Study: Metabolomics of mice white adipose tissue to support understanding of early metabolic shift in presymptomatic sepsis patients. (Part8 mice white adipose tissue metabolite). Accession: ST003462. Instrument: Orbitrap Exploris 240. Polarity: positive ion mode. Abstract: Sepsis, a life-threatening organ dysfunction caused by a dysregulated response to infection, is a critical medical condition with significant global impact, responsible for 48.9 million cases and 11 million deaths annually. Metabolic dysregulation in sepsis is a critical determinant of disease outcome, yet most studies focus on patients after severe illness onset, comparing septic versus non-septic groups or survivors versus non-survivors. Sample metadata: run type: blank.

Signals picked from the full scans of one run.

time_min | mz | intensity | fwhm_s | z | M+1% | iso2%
9.28 | 787.926 | 8.1e5 | 10 | - | - | -
9.28 | 363.311 | 7.4e5 | 4 | - | - | -
9.28 | 834.392 | 6.8e5 | 3 | - | - | -
9.28 | 746.720 | 6.0e5 | 9 | 1 | 49 | -
9.29 | 101.096 | 5.5e6 | 17 | - | - | -
9.29 | 251.201 | 4.1e6 | 4 | 1 | 18 | -
9.29 | 268.227 | 1.0e6 | 4 | 1 | 18 | -
9.29 | 191.179 | 9.2e5 | 4 | - | - | -
9.29 | 788.037 | 7.7e5 | 11 | 1 | 20 | -
9.29 | 746.405 | 4.9e5 | 13 | - | - | -
9.31 | 709.334 | 5.1e5 | 12 | 1 | 27 | -
9.32 | 373.306 | 6.6e5 | 4 | - | - | -
9.32 | 788.205 | 5.7e5 | 7 | - | - | -
9.35 | 429.319 | 5.5e5 | 4 | 1 | 24 | -
9.36 | 424.363 | 3.7e6 | 4 | 1 | 26 | 4
9.36 | 504.320 | 3.2e6 | 4 | 1 | 24 | -
9.36 | 387.274 | 5.8e5 | 9 | 1 | 22 | -
9.36 | 531.257 | 4.8e5 | 4 | - | - | -
9.39 | 87.080 | 2.6e7 | 3 | - | - | -
9.42 | 427.267 | 2.9e6 | 7 | 1 | 25 | -
9.42 | 422.311 | 1.8e6 | 5 | 1 | 23 | -
9.42 | 405.285 | 7.8e5 | 4 | 1 | 23 | -
9.43 | 468.389 | 4.6e6 | 4 | 1 | 26 | 5
9.43 | 548.346 | 1.7e6 | 4 | 1 | 25 | -
9.43 | 376.342 | 7.1e5 | 12 | 1 | 26 | -
9.43 | 271.190 | 4.8e5 | 3 | - | - | -
9.45 | 697.432 | 4.7e5 | 7 | 2 | 107 | -
9.46 | 381.298 | 3.9e6 | 11 | 1 | 23 | 3
9.46 | 359.316 | 2.4e6 | 10 | - | - | -
9.46 | 371.327 | 1.1e6 | 4 | 1 | 25 | -
9.46 | 341.305 | 7.8e5 | 10 | 1 | 24 | -
9.48 | 87.080 | 2.7e7 | 3 | - | - | -
9.48 | 653.406 | 1.0e6 | 5 | 2 | 75 | -
9.48 | 675.419 | 7.9e5 | 7 | 2 | 84 | -
9.49 | 512.416 | 2.8e6 | 4 | 1 | 28 | 5
9.49 | 592.373 | 1.2e6 | 4 | 1 | 31 | -
9.50 | 631.393 | 1.4e6 | 5 | 2 | 75 | -
9.51 | 609.380 | 1.6e6 | 7 | 2 | 73 | -
9.52 | 587.366 | 2.0e6 | 8 | 2 | 68 | -
9.54 | 565.353 | 2.3e6 | 8 | 2 | 66 | -
9.54 | 258.243 | 9.4e5 | 6 | 1 | 15 | -
9.55 | 247.227 | 2.6e6 | 3 | 1 | 15 | -
9.55 | 403.233 | 2.1e6 | 4 | 1 | 23 | -
9.55 | 556.442 | 1.3e6 | 4 | 1 | 39 | -
9.55 | 425.215 | 1.0e6 | 4 | 1 | 21 | -
9.55 | 636.399 | 9.6e5 | 4 | 1 | 38 | -
9.55 | 107.070 | 9.6e5 | 5 | - | - | -
9.55 | 329.160 | 8.3e5 | 3 | - | - | -
9.56 | 87.080 | 2.8e7 | 7 | - | - | -
9.56 | 543.340 | 2.6e6 | 8 | 2 | 67 | -
9.57 | 521.327 | 2.5e6 | 9 | 2 | 61 | -
9.58 | 291.253 | 9.5e5 | 4 | 1 | 18 | -
9.59 | 499.314 | 2.4e6 | 8 | 2 | 57 | -
9.59 | 680.425 | 7.3e5 | 4 | 1 | 38 | -
9.59 | 600.468 | 7.2e5 | 3 | 1 | 30 | -
9.59 | 284.331 | 6.1e5 | 7 | 1 | 19 | -
9.60 | 477.301 | 1.7e6 | 9 | 2 | 67 | -
9.60 | 936.568 | 5.6e5 | 9 | 1 | 50 | -
9.61 | 330.337 | 6.3e5 | 4 | - | - | -
9.61 | 724.451 | 4.8e5 | 4 | 1 | 35 | -
9.62 | 325.199 | 1.9e6 | 4 | 1 | 17 | -
9.62 | 285.206 | 1.4e6 | 4 | 1 | 17 | -
9.62 | 455.288 | 1.1e6 | 9 | 2 | 53 | -
9.62 | 892.542 | 8.2e5 | 9 | 1 | 51 | -
9.63 | 848.516 | 1.1e6 | 9 | 1 | 48 | 15
9.66 | 804.489 | 1.2e6 | 9 | 1 | 51 | 15
9.66 | 422.311 | 1.1e6 | 5 | 1 | 25 | -
9.67 | 427.267 | 2.6e6 | 5 | 1 | 22 | -
9.67 | 760.463 | 1.2e6 | 9 | 1 | 51 | 14
9.67 | 405.285 | 8.9e5 | 5 | 1 | 22 | -
9.67 | 375.290 | 4.8e5 | 4 | 2 | 47 | -
9.68 | 287.222 | 1.9e7 | 7 | 1 | 18 | 2
9.68 | 73.065 | 7.0e6 | 19 | - | - | -
9.68 | 245.175 | 6.0e6 | 5 | 1 | 14 | -
9.68 | 101.096 | 5.6e6 | 22 | - | - | -
9.68 | 217.143 | 1.8e6 | 4 | 1 | 12 | -
9.68 | 203.128 | 1.7e6 | 4 | 1 | 10 | -
9.68 | 185.117 | 9.7e5 | 5 | - | - | -
9.68 | 231.159 | 8.1e5 | 5 | 1 | 13 | -
9.69 | 87.080 | 2.8e7 | 12 | - | - | -
9.69 | 716.437 | 1.1e6 | 10 | 1 | 45 | 15
9.69 | 318.264 | 5.3e5 | 7 | 1 | 18 | -
9.71 | 672.411 | 1.0e6 | 9 | 1 | 43 | -
9.72 | 628.385 | 7.7e5 | 9 | 1 | 45 | -
9.73 | 199.169 | 2.2e7 | 4 | 1 | 14 | 1
9.73 | 111.117 | 1.1e7 | 4 | 1 | 9 | -
9.73 | 304.248 | 6.9e6 | 4 | 1 | 18 | 2
9.73 | 309.204 | 2.0e6 | 7 | - | - | -
9.74 | 584.358 | 4.8e5 | 10 | 1 | 43 | -
9.75 | 444.362 | 6.1e5 | 4 | 1 | 33 | -
9.91 | 101.096 | 5.4e6 | 3 | - | - | -
9.91 | 343.332 | 6.7e5 | 5 | 1 | 27 | -
9.93 | 87.080 | 2.7e7 | 17 | - | - | -
9.93 | 73.065 | 6.5e6 | 10 | - | - | -
9.98 | 463.131 | 1.9e6 | 4 | 1 | 38 | 25
9.98 | 371.101 | 5.3e5 | 5 | 1 | 31 | -
9.98 | 480.157 | 5.2e5 | 3 | 1 | 34 | 24
10.00 | 101.096 | 5.5e6 | 12 | - | - | -
10.03 | 402.358 | 1.8e6 | 5 | 1 | 27 | -
10.05 | 272.258 | 1.3e6 | 4 | 1 | 19 | -
10.07 | 87.080 | 2.6e7 | 5 | - | - | -
10.16 | 87.080 | 2.6e7 | 5 | - | - | -
10.16 | 228.232 | 9.8e5 | 5 | 1 | 17 | -
10.18 | 313.274 | 5.2e5 | 11 | 1 | 20 | -
10.20 | 299.258 | 8.1e5 | 9 | 1 | 23 | -
10.25 | 87.080 | 2.6e7 | 3 | - | - | -
10.26 | 261.242 | 5.4e5 | 5 | 1 | 21 | -
10.28 | 87.080 | 2.7e7 | 5 | - | - | -
10.28 | 251.047 | 6.6e6 | 5 | 1 | 13 | -
10.28 | 73.065 | 6.5e6 | 9 | - | - | -
10.28 | 363.172 | 7.8e5 | 4 | 1 | 23 | -
10.29 | 101.096 | 5.2e6 | 7 | - | - | -
10.34 | 72.081 | 4.5e6 | 18 | - | - | -
10.39 | 73.065 | 6.5e6 | 4 | - | - | -
10.42 | 101.096 | 5.3e6 | 4 | - | - | -
10.47 | 371.101 | 7.8e5 | 4 | 1 | 31 | 19
10.47 | 364.342 | 6.4e5 | 5 | 1 | 22 | -
10.47 | 471.236 | 5.5e5 | 5 | 1 | 21 | -
10.48 | 87.080 | 2.7e7 | 11 | - | - | -
10.48 | 73.065 | 6.4e6 | 4 | - | - | -
10.49 | 101.096 | 5.3e6 | 9 | - | - | -
10.54 | 73.065 | 6.2e6 | 5 | - | - | -
10.60 | 488.325 | 9.7e5 | 5 | 1 | 19 | -
10.60 | 408.368 | 6.4e5 | 5 | 1 | 27 | -
10.60 | 379.238 | 5.1e5 | 5 | 1 | 24 | -
10.61 | 556.442 | 5.1e5 | 7 | - | - | -
10.62 | 73.065 | 6.5e6 | 7 | - | - | -
10.64 | 325.235 | 1.5e6 | 5 | 1 | 17 | -
10.64 | 172.133 | 7.9e5 | 7 | 1 | 11 | -
10.64 | 303.253 | 6.9e5 | 5 | - | - | -
10.64 | 285.242 | 6.7e5 | 5 | 1 | 21 | -
10.64 | 194.115 | 6.3e5 | 6 | - | - | -
10.70 | 87.080 | 2.7e7 | 12 | - | - | -
10.72 | 532.351 | 7.9e5 | 5 | 1 | 29 | -
10.72 | 452.394 | 7.9e5 | 5 | 1 | 27 | -
10.75 | 72.081 | 5.8e6 | 37 | - | - | -
10.79 | 661.411 | 5.3e5 | 5 | 2 | 85 | -
10.79 | 600.468 | 5.2e5 | 5 | 1 | 35 | -
10.82 | 639.398 | 6.4e5 | 6 | 2 | 77 | -
10.83 | 512.416 | 5.6e5 | 6 | - | - | -
10.84 | 496.421 | 9.0e5 | 5 | 1 | 26 | -
10.85 | 617.385 | 8.2e5 | 6 | 2 | 75 | -
10.85 | 468.389 | 4.6e5 | 7 | 1 | 28 | -
10.89 | 595.371 | 9.4e5 | 6 | 2 | 70 | -
10.91 | 87.080 | 2.7e7 | 11 | - | - | -
10.91 | 573.358 | 9.8e5 | 6 | 2 | 71 | -
10.94 | 683.293 | 6.2e5 | 105 | - | - | -
10.95 | 551.345 | 1.0e6 | 5 | 2 | 60 | -
10.96 | 399.359 | 5.0e5 | 5 | 1 | 28 | -
10.97 | 101.096 | 5.3e6 | 26 | - | - | -
10.98 | 529.332 | 9.1e5 | 6 | 2 | 67 | -
11.00 | 677.335 | 1.4e6 | 109 | 1 | 31 | -
11.02 | 507.319 | 6.3e5 | 6 | 2 | 61 | -
11.03 | 253.214 | 6.7e5 | 5 | 1 | 12 | -
11.06 | 644.494 | 5.0e5 | 5 | 1 | 38 | -
11.07 | 660.308 | 8.3e5 | 110 | - | - | -
11.09 | 600.468 | 7.0e5 | 5 | 1 | 36 | -
11.11 | 413.266 | 1.0e6 | 11 | 1 | 27 | -
11.12 | 556.442 | 8.3e5 | 5 | 1 | 36 | -
11.13 | 391.284 | 3.1e6 | 11 | 1 | 27 | 4
11.15 | 512.416 | 9.8e5 | 5 | 1 | 32 | -
11.18 | 468.390 | 1.1e6 | 5 | 1 | 27 | -
11.18 | 820.499 | 4.7e5 | 6 | 1 | 62 | -
11.19 | 275.258 | 2.2e6 | 5 | 1 | 16 | -
11.20 | 87.080 | 2.7e7 | 18 | - | - | -
11.20 | 654.332 | 1.6e6 | 5 | 1 | 38 | 9
11.20 | 424.363 | 1.2e6 | 5 | 1 | 29 | 8
11.21 | 380.337 | 8.8e5 | 5 | 1 | 22 | -
11.21 | 363.311 | 6.3e5 | 5 | 1 | 20 | -
11.22 | 319.284 | 9.2e5 | 5 | 1 | 20 | -
11.22 | 336.311 | 6.2e5 | 5 | 1 | 22 | -
11.24 | 73.065 | 6.6e6 | 16 | - | - | -
11.26 | 698.264 | 8.9e5 | 116 | - | - | -
11.48 | 658.510 | 6.1e5 | 8 | 1 | 34 | -
11.51 | 614.484 | 6.9e5 | 9 | 1 | 41 | -
11.53 | 553.408 | 5.2e5 | 24 | 1 | 33 | -
11.54 | 570.458 | 8.3e5 | 8 | 1 | 35 | -
11.58 | 87.080 | 2.7e7 | 32 | - | - | -
11.58 | 526.431 | 8.7e5 | 8 | 1 | 33 | -
11.64 | 482.405 | 7.3e5 | 9 | - | - | -
11.67 | 438.379 | 5.5e5 | 9 | - | - | -
11.69 | 315.253 | 4.5e5 | 6 | 1 | 19 | -
11.74 | 371.316 | 1.2e6 | 13 | 1 | 26 | -
11.75 | 554.176 | 6.5e5 | 5 | 1 | 56 | 44
11.75 | 371.101 | 4.7e5 | 5 | 1 | 28 | 19
11.79 | 658.510 | 5.1e5 | 7 | 1 | 36 | -
11.81 | 87.080 | 2.6e7 | 3 | - | - | -
11.83 | 101.096 | 5.4e6 | 165 | - | - | -
11.84 | 87.080 | 2.6e7 | 7 | - | - | -
11.84 | 430.389 | 7.0e5 | 6 | 1 | 32 | -
11.87 | 570.458 | 7.1e5 | 8 | 1 | 34 | -
11.91 | 526.431 | 7.5e5 | 8 | 1 | 28 | -
11.94 | 482.405 | 7.5e5 | 8 | 1 | 28 | -
11.96 | 73.065 | 6.4e6 | 11 | - | - | -
12.09 | 87.080 | 2.6e7 | 13 | - | - | -
12.18 | 87.080 | 2.7e7 | 7 | - | - | -
12.19 | 73.065 | 6.5e6 | 7 | - | - | -
12.19 | 256.263 | 4.1e6 | 6 | 1 | 16 | -
12.19 | 278.245 | 8.5e5 | 6 | 1 | 17 | -
12.20 | 87.080 | 2.6e7 | 3 | - | - | -
